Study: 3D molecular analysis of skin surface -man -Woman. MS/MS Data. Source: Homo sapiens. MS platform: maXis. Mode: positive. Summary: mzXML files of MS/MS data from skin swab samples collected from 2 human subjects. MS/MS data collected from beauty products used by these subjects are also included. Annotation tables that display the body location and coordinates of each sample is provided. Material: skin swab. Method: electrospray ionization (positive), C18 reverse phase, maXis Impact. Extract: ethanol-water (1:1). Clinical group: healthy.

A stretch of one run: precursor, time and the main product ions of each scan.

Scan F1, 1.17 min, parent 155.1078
102.0150: 1000
109.1007: 706
111.0717: 863
127.1118: 824
139.9611: 686
146.0603: 1000
153.0568: 686

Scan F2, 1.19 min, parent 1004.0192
156.0777: 198
170.1267: 185
396.9386: 161
418.0597: 125
471.5358: 153
472.5346: 145
568.8803: 177
587.4025: 89
637.7348: 169
680.0359: 93
725.9724: 117
734.3612: 145
754.8769: 137
783.0309: 157
813.4987: 185
822.3717: 169
829.4521: 185
922.0392: 153
943.9928: 1000
944.0992: 177
944.9827: 129
993.7260: 109

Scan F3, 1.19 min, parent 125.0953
96.0369: 862
103.0245: 1000
110.9732: 686
123.0810: 922

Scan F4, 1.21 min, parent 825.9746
156.0777: 650
227.0403: 583
456.0007: 700
487.1859: 867
491.8884: 667
505.6570: 800
586.0623: 767
640.9500: 400
661.3638: 483
688.0669: 433
695.9771: 617
697.4374: 550
710.5268: 634
722.0364: 600
732.3185: 683
733.1589: 433
761.9630: 1000
764.1399: 500
764.8222: 867
815.0203: 650
816.6744: 550
822.0234: 383

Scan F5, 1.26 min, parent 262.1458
98.1074: 772
110.0670: 697
129.0690: 742
130.0476: 682
132.1015: 757
133.0949: 697
142.0524: 788
146.9901: 682
165.0004: 576
170.1240: 379
191.9861: 545
192.9994: 560
198.1115: 864
203.1288: 591
206.0350: 818
216.9096: 636
221.8408: 1000
227.1602: 454
243.0434: 712
244.1195: 848
246.1058: 530
255.0425: 530

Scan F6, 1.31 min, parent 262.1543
112.0259: 1000
121.1107: 304
174.0766: 783
174.9968: 870
177.0536: 891
181.0506: 826
185.0001: 544
190.0333: 956
198.1143: 718
219.0074: 718
225.7946: 631
230.8064: 565
245.0923: 609

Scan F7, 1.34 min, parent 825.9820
243.9129: 303
247.9167: 364
256.9243: 258
263.9090: 242
270.9416: 348
339.9096: 424
359.9128: 311
386.1413: 318
432.1781: 273
451.8879: 341
470.9006: 235
581.7631: 235
631.6131: 371
646.8229: 273
648.8439: 280
663.9764: 242
673.9774: 485
713.9577: 447
724.5144: 439
749.8983: 250
782.0008: 318
825.9708: 1000

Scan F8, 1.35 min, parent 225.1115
85.9133: 51
92.8997: 531
106.0972: 143
133.0353: 521
135.0051: 449
163.9617: 275
177.0086: 469
180.0772: 408
182.9568: 521
186.9584: 939
203.1289: 469
203.1519: 428
203.9863: 602
206.1065: 235
220.9585: 337
223.0905: 500
225.1080: 1000

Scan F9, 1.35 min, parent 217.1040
90.9611: 315
113.9658: 37
127.9029: 222
150.0459: 148
158.0956: 284
170.9792: 68
174.9942: 259
202.0893: 358
217.1026: 1000

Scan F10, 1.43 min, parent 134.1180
113.9680: 659
114.1040: 546
115.1352: 454
116.1067: 1000
132.0456: 705

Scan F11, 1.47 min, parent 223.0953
107.0073: 584
111.9460: 569
131.9565: 569
141.9363: 754
156.8420: 615
183.1400: 1000
192.9996: 662
202.0385: 908
203.0269: 846
209.0656: 892
221.0770: 754
223.0933: 539

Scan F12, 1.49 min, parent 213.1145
124.0766: 273
125.9814: 109
142.9767: 218
144.9585: 236
154.9338: 473
161.0292: 527
165.9375: 245
168.9814: 309
172.9678: 300
173.1118: 227
183.0080: 446
184.9867: 264
192.9995: 382
195.0703: 282
195.1268: 1000
211.0615: 464

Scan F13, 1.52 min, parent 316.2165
80.9630: 371
98.9728: 486
102.0914: 381
180.9999: 409
182.1181: 428
199.1832: 419
216.1280: 257
217.2001: 390
223.2274: 362
225.2210: 438
255.2367: 448
282.2205: 438
286.1355: 409
300.1038: 343
300.9180: 190
314.0980: 352
314.3167: 352
316.2131: 1000

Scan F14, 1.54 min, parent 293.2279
88.9435: 248
112.1103: 420
123.0392: 365
134.1233: 290
136.0733: 276
138.0677: 393
139.0411: 296
142.1222: 648
160.1348: 710
165.0620: 352
182.0590: 303
189.0527: 352
205.0965: 276
207.0648: 310
207.1794: 379
222.1257: 310
233.0804: 262
258.8549: 283
273.2134: 283
275.2204: 310
291.0844: 1000
291.1937: 290

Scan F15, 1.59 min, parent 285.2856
107.0876: 756
111.1174: 451
151.0790: 415
153.1308: 634
167.0520: 427
187.1911: 524
197.0376: 451
199.0091: 488
207.0219: 512
224.0965: 390
227.1665: 585
229.0841: 402
231.2095: 488
237.2215: 463
246.9404: 512
249.2474: 451
257.2437: 463
271.0959: 610
283.1072: 415
283.1404: 1000
283.1761: 463
285.2844: 720

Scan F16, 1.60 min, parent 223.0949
85.9364: 727
96.9401: 432
116.8627: 386
135.9386: 420
143.9611: 568
162.9974: 375
164.9188: 375
181.0614: 466
207.0533: 511
221.0709: 511
221.1154: 307
223.0915: 1000

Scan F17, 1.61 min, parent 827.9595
225.1075: 155
245.8907: 177
321.1665: 203
325.2308: 155
359.0302: 155
447.9078: 195
465.8620: 119
534.7723: 133
574.9200: 155
636.2535: 124
637.9614: 142
669.1613: 199
676.0049: 186
709.7903: 111
713.3737: 164
716.1456: 142
772.7908: 128
773.9752: 186
801.3302: 93
823.8110: 71
825.9616: 1000
827.9671: 491

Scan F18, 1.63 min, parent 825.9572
309.8484: 396
346.0981: 292
391.2264: 208
465.1836: 313
477.2098: 729
501.8163: 646
594.9949: 729
603.9700: 333
680.9189: 125
708.0841: 1000
708.3436: 500
735.9642: 938
784.4521: 688
824.0052: 646

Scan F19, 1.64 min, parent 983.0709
373.8600: 511
518.9767: 383
545.9532: 511
551.8279: 351
560.9957: 404
565.9510: 309
582.9259: 298
601.0928: 234
721.2138: 287
721.8820: 362
756.0534: 277
771.9943: 351
789.9966: 223
790.5169: 351
831.9189: 340
872.0195: 234
916.5009: 521
922.0200: 1000
923.0130: 404
941.4906: 404
943.9869: 181
947.7354: 74

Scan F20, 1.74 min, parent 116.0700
111.9713: 220
114.0910: 1000

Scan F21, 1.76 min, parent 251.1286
109.0986: 542
110.9732: 875
136.9987: 688
152.9240: 708
169.0692: 875
189.1237: 1000
197.0123: 854
200.9762: 896
210.0161: 354
221.0147: 458
234.0687: 771

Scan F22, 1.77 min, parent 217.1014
109.0674: 314
125.9903: 282
139.0350: 212
144.0816: 564
153.8963: 32
163.0151: 135
171.0963: 237
174.9969: 276
176.9398: 263
183.1050: 250
184.1107: 295
189.1182: 244
199.9477: 218
199.9899: 70
201.1060: 263
217.1051: 1000

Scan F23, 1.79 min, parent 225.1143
92.0520: 247
130.0477: 268
137.0686: 258
170.0878: 139
182.9733: 180
182.9919: 325
186.9488: 196
191.0031: 72
196.1251: 268
196.9928: 155
199.0038: 222
202.0045: 67
207.0447: 206
209.2095: 170
223.0549: 217
223.0939: 1000
223.1738: 227

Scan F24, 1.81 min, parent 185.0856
112.0260: 392
114.9730: 342
116.1560: 417
125.9836: 333
126.9661: 317
127.0424: 342
128.9516: 367
130.0477: 517
132.0433: 383
141.9339: 300
141.9577: 317
142.9529: 308
151.0765: 358
155.1077: 392
161.9751: 317
165.0568: 300
165.0892: 525
166.0939: 400
167.1111: 442
168.1159: 383
178.0534: 408
183.1001: 1000

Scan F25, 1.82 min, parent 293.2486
91.0523: 312
102.0492: 420
120.0862: 384
123.0429: 326
130.0636: 420
139.0398: 747
140.0403: 312
141.0439: 297
142.0762: 377
142.1308: 348
153.9618: 326
160.1336: 1000
181.1096: 312
195.0202: 370
235.0954: 326
249.0840: 304
273.0094: 312
273.2199: 594
274.0165: 304
278.1067: 304
290.7556: 348
291.0914: 812

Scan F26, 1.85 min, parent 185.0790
83.9118: 317
94.0851: 349
97.9656: 341
99.0619: 341
101.9608: 389
110.0694: 381
128.9358: 357
139.0773: 373
141.9595: 389
142.0145: 333
142.0525: 516
146.9951: 389
155.0700: 444
158.0781: 357
159.9678: 381
165.0935: 437
166.0965: 365
169.0202: 460
169.0927: 341
183.0653: 373
183.0995: 1000
185.0788: 373

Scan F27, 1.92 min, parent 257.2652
110.0088: 1000
111.0759: 903
117.0908: 677
136.1149: 516
165.0056: 613
174.9995: 887
184.0783: 549
189.1264: 726
194.9951: 726
195.0477: 855
197.1240: 516
209.1575: 597
219.0163: 581
219.2136: 565
223.1321: 565
224.1057: 532
236.9393: 597
237.0190: 597
241.0588: 726
242.1167: 919
255.1125: 629
255.2810: 613

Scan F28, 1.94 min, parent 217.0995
99.0460: 234
128.9855: 509
143.0742: 222
144.0799: 1000
144.9945: 187
174.9930: 251
183.0053: 234
183.1062: 357
197.8792: 240
199.9506: 222
217.1026: 766

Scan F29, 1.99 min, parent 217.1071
99.0401: 635
117.9949: 619
137.0919: 619
144.0797: 1000
154.0631: 238
155.0998: 698
170.9741: 556
171.8965: 667
172.0974: 889
183.0296: 191
183.1020: 1000
191.1104: 778
191.2012: 95
199.1074: 841
201.0102: 905
201.1089: 603
202.1120: 588
208.8154: 572
215.1432: 222

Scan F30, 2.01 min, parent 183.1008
97.9775: 299
111.0551: 670
113.0986: 381
119.0479: 464
119.0913: 340
123.0789: 423
125.0607: 516
126.0909: 474
137.0593: 392
139.9612: 433
139.9918: 278
141.9553: 1000
142.9624: 516
146.9975: 299
155.1048: 526
165.0891: 959
165.1642: 247
166.0632: 546
167.1060: 124
170.0516: 340
181.1258: 474
183.1018: 773

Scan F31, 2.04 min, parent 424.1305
139.0402: 536
147.0747: 423
165.0483: 474
185.1140: 381
192.1214: 371
203.1063: 402
207.0047: 371
217.1121: 412
223.0951: 835
225.1015: 495
225.1224: 392
269.1530: 536
270.0876: 485
291.0866: 1000
292.0921: 773
335.1824: 495
338.1804: 577
350.6743: 619
363.0118: 464
364.1123: 464
384.1849: 392
406.8607: 598

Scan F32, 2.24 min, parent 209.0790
113.9659: 666
127.0738: 1000
129.0918: 759
168.9711: 759
172.1209: 833
174.1004: 815
177.0617: 759
177.2074: 93
181.0909: 778
182.8789: 870
207.0963: 815

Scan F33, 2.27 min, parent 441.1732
99.0045: 225
136.0640: 263
174.0243: 196
205.0081: 177
217.1122: 201
225.1255: 230
239.1164: 139
258.0870: 144
267.1359: 177
303.1383: 196
323.1097: 172
332.3793: 158
355.1003: 230
360.0869: 129
381.1874: 177
384.1928: 115
391.0730: 158
394.0696: 191
396.6773: 172
398.2365: 249
438.1092: 110
441.1725: 1000

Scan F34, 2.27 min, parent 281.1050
121.0977: 731
150.0241: 552
161.0596: 627
174.1057: 582
177.0988: 746
187.0686: 567
190.0747: 1000
193.1489: 642
195.1398: 866
200.9255: 627
219.0794: 672
220.0691: 642
221.0698: 761
224.0071: 791
227.0885: 716
243.0499: 627
259.0546: 970
261.0527: 821
263.0884: 657
265.1425: 672
274.1913: 746
279.1381: 672

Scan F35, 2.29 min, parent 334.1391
119.0761: 303
122.0353: 470
137.0593: 1000
140.0601: 297
143.0481: 265
145.0904: 249
155.0717: 254
167.0706: 989
168.0695: 254
188.0755: 497
205.0996: 281
238.9625: 254
260.0697: 308
268.0669: 308
269.1269: 276
273.0092: 297
299.1255: 281
301.0974: 254
303.1310: 313
317.1172: 260
324.6998: 324
334.1389: 605

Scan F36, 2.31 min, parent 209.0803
125.9862: 188
146.0340: 214
178.0694: 312
179.0267: 208
183.9731: 130
193.1406: 172
195.0675: 214
209.0775: 1000

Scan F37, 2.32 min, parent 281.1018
85.9493: 320
110.9753: 268
126.0596: 327
126.9998: 307
144.0447: 274
149.0288: 281
158.0832: 327
161.0242: 320
171.1589: 477
177.0484: 333
187.1067: 320
191.1819: 301
201.9480: 346
203.1148: 274
205.0452: 327
221.0326: 333
221.1095: 294
254.1727: 294
263.0910: 1000
263.1178: 392
265.0906: 314
279.1432: 268

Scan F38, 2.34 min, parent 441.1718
136.0872: 127
199.1383: 132
221.0533: 109
235.0960: 99
239.0580: 107
241.1517: 89
264.0840: 92
273.9936: 122
279.1166: 127
281.1117: 104
320.0905: 109
349.9332: 94
358.1523: 112
359.1020: 102
371.2174: 107
378.2905: 92
379.2123: 120
381.0553: 107
424.2473: 165
427.7015: 148
439.2432: 117
441.1727: 1000

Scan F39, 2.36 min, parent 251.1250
76.9248: 109
130.1521: 11
153.0791: 37
156.0654: 67
158.9626: 88
196.9622: 74
205.1535: 65
209.1203: 70
225.0299: 46
231.0340: 28
233.0500: 60
249.1092: 74
251.1270: 1000

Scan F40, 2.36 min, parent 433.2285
111.0550: 256
115.0562: 271
130.0523: 246
183.1077: 211
213.0786: 231
231.1693: 638
256.1233: 332
257.1462: 407
271.0959: 256
284.1234: 1000
286.1321: 256
296.2139: 221
302.1378: 678
303.1460: 246
305.2139: 276
377.1031: 226
390.2430: 292
407.1820: 337
413.1712: 226
415.2228: 261
416.2350: 211
433.2221: 392

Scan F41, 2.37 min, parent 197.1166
95.0469: 474
107.0484: 877
110.0360: 754
113.9446: 772
119.0457: 649
119.0870: 421
124.0522: 1000
127.0716: 825
136.9335: 965
140.0483: 860
150.8222: 140
153.9569: 544
154.0384: 719
154.1397: 895
155.0726: 912
159.0680: 895
163.0788: 684
178.0057: 281
181.1257: 631
182.0509: 544

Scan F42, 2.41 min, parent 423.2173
126.1222: 549
127.1209: 634
132.1005: 676
149.0604: 549
171.1510: 578
181.0481: 634
195.0592: 620
197.0180: 620
227.1245: 549
238.1173: 789
248.1333: 620
253.1490: 563
281.1217: 1000
295.1941: 606
311.1283: 662
327.1537: 662
367.4541: 732
378.0544: 859
389.1823: 690
405.1165: 662
418.2065: 704
420.7416: 817

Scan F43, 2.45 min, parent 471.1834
111.1368: 520
174.1030: 441
202.0469: 431
219.0635: 412
233.0621: 461
244.1027: 402
245.0364: 402
247.1280: 422
250.1026: 422
261.0366: 402
267.1228: 402
275.0883: 471
284.1528: 422
303.1140: 510
319.1155: 480
331.0997: 480
353.1906: 402
411.1389: 441
419.0859: 402
469.1638: 402
469.1830: 431
471.1841: 1000

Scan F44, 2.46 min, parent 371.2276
116.0660: 567
127.0850: 444
129.1053: 522
133.0847: 500
137.0803: 444
147.0675: 411
160.9888: 422
177.1205: 511
182.0804: 633
192.1462: 600
209.0832: 444
217.0798: 422
221.1154: 411
221.1450: 1000
244.0778: 489
248.1176: 389
264.1194: 378
277.0987: 511
283.1808: 422
325.0406: 456
326.1637: 444
369.1929: 745

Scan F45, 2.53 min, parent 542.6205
123.0413: 757
131.0595: 900
181.0854: 686
182.0535: 657
186.1198: 643
189.0990: 672
265.1488: 757
269.0843: 714
271.7317: 657
283.1535: 1000
303.0931: 700
307.1323: 771
329.1398: 657
345.1101: 672
349.1404: 686
416.1495: 700
453.1115: 672
494.2439: 700
499.1388: 672
500.2169: 857
501.4951: 814
510.0045: 900

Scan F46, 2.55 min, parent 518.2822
207.1442: 133
215.1460: 169
253.0967: 272
265.1034: 142
305.1719: 139
337.1490: 178
353.1567: 157
355.1454: 133
433.2298: 136
446.2035: 154
470.1756: 133
472.7423: 133
474.2796: 160
501.0005: 145
504.0386: 160
512.6128: 157
513.5955: 154
514.8094: 163
515.2404: 139
515.6270: 142
516.5945: 181
518.2780: 1000

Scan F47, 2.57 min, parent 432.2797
133.0868: 166
177.1119: 224
188.9568: 115
203.0523: 148
221.1394: 121
233.0772: 133
247.1748: 109
253.2185: 109
259.0981: 166
265.1618: 148
275.1046: 133
325.0297: 130
351.1886: 136
369.0540: 166
372.1226: 193
373.2467: 133
398.2363: 130
415.2527: 1000
416.2549: 290
417.1617: 124
417.2463: 139
432.2826: 565

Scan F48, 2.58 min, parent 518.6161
138.0652: 495
181.0533: 796
189.0881: 548
191.9117: 721
201.1229: 495
208.0424: 537
214.0906: 516
283.1505: 1000
325.1876: 570
333.1560: 548
333.1887: 570
357.7040: 559
373.1637: 581
432.2321: 495
439.4862: 677
439.9619: 570
498.4959: 570
510.0118: 516
512.2840: 527
514.2361: 559
516.2101: 548
518.6121: 796

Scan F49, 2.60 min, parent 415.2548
103.0609: 494
112.0492: 550
120.0771: 472
134.0910: 618
177.1098: 1000
178.1145: 562
184.9542: 438
212.0775: 483
217.0476: 539
245.1423: 472
250.0831: 483
299.6902: 607
326.2509: 517
327.2040: 550
354.1299: 640
354.1674: 550
357.1210: 472
372.0229: 831
383.1402: 472
413.1415: 528
413.2104: 607
413.2611: 461

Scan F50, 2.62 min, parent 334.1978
123.0524: 190
147.0819: 197
155.1221: 190
157.0739: 166
160.0131: 159
160.1351: 1000
161.1364: 277
174.9890: 156
175.0748: 280
180.0586: 166
193.0797: 204
201.1349: 208
212.1123: 166
213.1192: 166
229.1538: 166
247.1688: 228
248.1775: 204
265.0808: 159
271.0925: 166
286.1792: 166
289.0817: 363
316.1786: 228

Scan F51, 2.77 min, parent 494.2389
102.0592: 434
142.1189: 403
163.0692: 419
181.0547: 512
207.1077: 465
211.0782: 604
220.1103: 473
225.0791: 434
279.1376: 783
280.1458: 419
295.1363: 411
297.1534: 1000
311.1093: 403
311.2615: 411
313.1434: 612
314.1507: 457
315.1608: 984
320.0973: 442
382.1513: 558
424.8989: 481
491.9407: 961
492.2659: 450

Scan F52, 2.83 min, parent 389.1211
124.0566: 229
127.1141: 255
141.1029: 266
154.0803: 314
175.0364: 287
211.1048: 250
217.9838: 223
229.0882: 234
259.1205: 255
267.1585: 229
275.1806: 261
283.0367: 239
294.0872: 314
319.2221: 234
322.0979: 261
329.0135: 207
347.2058: 223
354.0624: 340
375.3505: 261
387.0884: 277
387.1503: 298
389.1227: 1000

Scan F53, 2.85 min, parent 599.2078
123.0457: 250
130.0295: 193
136.0871: 246
167.0416: 232
206.0551: 193
211.0904: 189
219.0693: 206
227.0824: 281
295.0811: 215
300.1554: 224
307.1498: 189
311.1422: 211
380.1931: 193
389.1232: 197
438.9857: 206
558.2744: 193
563.1091: 298
566.5428: 202
568.4391: 250
577.2938: 241
596.6025: 312
599.2040: 1000

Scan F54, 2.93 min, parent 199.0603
77.0820: 537
104.9422: 516
115.0519: 495
123.0435: 1000
130.0069: 432
138.1050: 474
140.0448: 432
140.1072: 421
141.1361: 379
149.0650: 526
155.0707: 537
163.0711: 547
167.1059: 274
179.0719: 621
179.1095: 463
180.9677: 495
181.1096: 568
185.0896: 505
191.9973: 53
197.1186: 411
199.0596: 432

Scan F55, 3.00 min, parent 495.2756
102.0975: 169
119.0501: 148
140.0472: 274
145.0497: 142
157.0515: 145
163.0796: 151
181.0491: 352
199.0608: 220
213.0583: 142
219.1035: 229
241.1487: 145
247.1187: 145
249.1532: 145
260.0730: 135
260.1083: 135
325.0923: 265
358.0770: 145
417.0963: 148
483.4819: 157
483.5651: 139
492.0303: 142
495.2789: 1000

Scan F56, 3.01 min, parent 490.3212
103.0771: 341
119.0870: 326
147.1078: 341
158.0332: 435
160.1341: 304
163.0737: 326
193.0853: 341
217.0858: 312
247.1281: 319
263.0372: 319
267.1651: 369
306.1534: 333
310.1288: 326
354.1263: 384
357.0760: 304
357.2189: 304
368.2290: 333
376.4118: 348
435.6941: 369
453.2305: 319
473.2904: 1000
474.3076: 341

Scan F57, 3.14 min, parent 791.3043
181.0481: 217
217.0887: 151
233.0804: 124
298.6852: 127
303.1176: 153
347.1245: 127
351.1068: 135
358.0544: 135
381.1991: 132
383.1248: 156
386.2395: 172
391.2304: 138
463.1472: 153
600.2249: 122
601.2103: 124
603.2033: 1000
603.5448: 140
604.2109: 315
605.1951: 299
608.2425: 138
777.8224: 156
788.1298: 148

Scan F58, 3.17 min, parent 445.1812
140.1048: 321
155.1915: 401
167.1934: 416
177.1026: 314
207.0305: 394
208.1142: 431
211.1656: 372
225.1194: 314
231.1097: 336
257.0681: 328
267.0578: 372
267.1586: 380
349.2002: 343
370.2288: 336
383.2065: 343
386.6776: 372
404.1438: 416
443.1152: 394
443.2073: 365
443.2367: 350
443.2804: 343
445.1825: 1000

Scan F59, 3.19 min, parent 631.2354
134.0358: 299
137.0593: 345
177.0511: 305
181.0459: 471
194.1375: 264
199.0652: 270
220.0248: 270
225.0931: 276
244.1089: 287
248.1521: 293
269.1334: 293
285.1118: 454
319.1191: 270
354.2311: 293
416.0969: 322
489.3235: 333
506.1320: 368
511.8024: 333
520.6736: 281
613.8207: 316
628.2274: 512
631.2325: 1000

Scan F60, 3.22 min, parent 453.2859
141.0912: 411
189.1649: 436
190.0555: 387
205.0538: 500
207.0597: 339
224.0429: 330
226.0461: 330
233.2658: 419
241.1487: 330
250.0933: 371
265.1449: 427
268.1289: 363
298.1180: 411
325.2058: 355
349.1334: 572
355.1232: 387
374.2374: 395
389.1235: 395
391.6991: 363
424.2596: 468
451.2431: 1000
451.6855: 452

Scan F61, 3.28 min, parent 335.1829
137.0569: 535
143.0932: 474
147.1060: 405
151.0936: 448
167.0750: 543
195.0476: 371
209.9844: 328
213.0901: 276
246.0466: 517
247.0590: 354
258.1284: 319
266.1673: 552
267.0901: 396
277.1417: 345
294.9409: 276
298.0833: 328
305.1128: 405
308.9276: 396
313.2026: 267
315.1921: 371
333.1814: 414
335.1838: 1000

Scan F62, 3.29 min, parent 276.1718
113.0689: 110
133.0697: 196
138.1237: 233
150.1240: 245
155.1071: 233
172.1051: 233
188.1479: 215
191.1075: 196
201.1031: 368
212.0108: 196
213.9246: 196
214.0265: 344
221.1592: 190
228.8431: 141
229.0719: 276
232.1812: 1000
233.1816: 362
254.0742: 258
257.1461: 288
258.0876: 368
258.1506: 184
276.1724: 491

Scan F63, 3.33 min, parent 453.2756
126.0797: 371
127.0985: 277
170.0568: 264
190.0720: 428
209.1491: 277
226.1329: 371
233.1381: 271
245.1985: 283
254.1125: 333
274.8541: 289
291.1088: 340
333.0909: 277
347.1542: 371
360.1474: 352
380.8223: 296
437.1201: 296
447.2302: 277
450.2366: 277
450.7434: 616
451.2369: 465
451.2609: 503
453.2717: 1000
